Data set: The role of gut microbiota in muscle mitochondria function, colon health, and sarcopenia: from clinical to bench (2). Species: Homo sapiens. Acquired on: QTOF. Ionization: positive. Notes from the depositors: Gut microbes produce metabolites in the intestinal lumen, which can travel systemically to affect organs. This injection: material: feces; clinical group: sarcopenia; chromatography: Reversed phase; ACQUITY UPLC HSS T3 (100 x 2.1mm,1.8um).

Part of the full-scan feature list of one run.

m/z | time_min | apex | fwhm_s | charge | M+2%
379.7 | 3.88 | 1.2e3 | 3 | - | -
146.1 | 3.88 | 9.7e2 | 2 | - | -
230.1 | 3.88 | 6.7e2 | 4 | - | -
268.1 | 3.88 | 4.9e2 | 2 | - | -
350.2 | 3.88 | 4.4e2 | 6 | - | -
323.2 | 3.88 | 3.9e2 | 6 | - | -
307.1 | 3.88 | 3.7e2 | 4 | - | -
155.1 | 3.88 | 3.4e2 | 4 | - | -
107.1 | 3.88 | 3.1e2 | 4 | - | -
232.0 | 3.89 | 8.0e2 | 3 | - | -
295.2 | 3.89 | 7.3e2 | 7 | - | -
181.1 | 3.89 | 6.9e2 | 17 | - | -
974.6 | 3.89 | 4.7e2 | 4 | - | -
323.2 | 3.89 | 4.2e2 | 7 | - | -
335.2 | 3.89 | 3.3e2 | 11 | - | -
273.1 | 3.90 | 6.8e2 | 2 | - | -
365.2 | 3.90 | 2.7e2 | 3 | - | -
333.1 | 3.90 | 2.7e2 | 2 | - | -
357.2 | 3.90 | 8.2e2 | 3 | - | -
307.2 | 3.90 | 7.5e2 | 3 | - | -
226.1 | 3.90 | 6.1e2 | 6 | - | -
329.1 | 3.90 | 6.0e2 | 2 | - | -
347.1 | 3.90 | 5.1e2 | 4 | - | -
239.2 | 3.90 | 4.2e2 | 9 | - | -
496.8 | 3.90 | 3.9e2 | 4 | - | -
202.1 | 3.91 | 2.1e3 | 3 | - | -
224.1 | 3.91 | 1.8e3 | 3 | - | -
430.2 | 3.91 | 1.3e3 | 4 | 1 | -
359.7 | 3.91 | 1.3e3 | 3 | - | -
717.4 | 3.91 | 1.1e3 | 2 | 1 | -
498.8 | 3.91 | 9.0e2 | 5 | - | -
496.3 | 3.91 | 7.6e2 | 5 | - | -
188.2 | 3.91 | 7.0e2 | 2 | - | -
211.1 | 3.91 | 5.8e2 | 7 | - | -
499.3 | 3.91 | 3.6e2 | 3 | - | -
257.0 | 3.92 | 1.2e3 | 58 | - | -
351.2 | 3.92 | 7.1e2 | 2 | - | -
362.2 | 3.92 | 6.5e2 | 3 | - | -
263.1 | 3.92 | 5.1e2 | 15 | - | -
81.1 | 3.92 | 4.9e2 | 4 | - | -
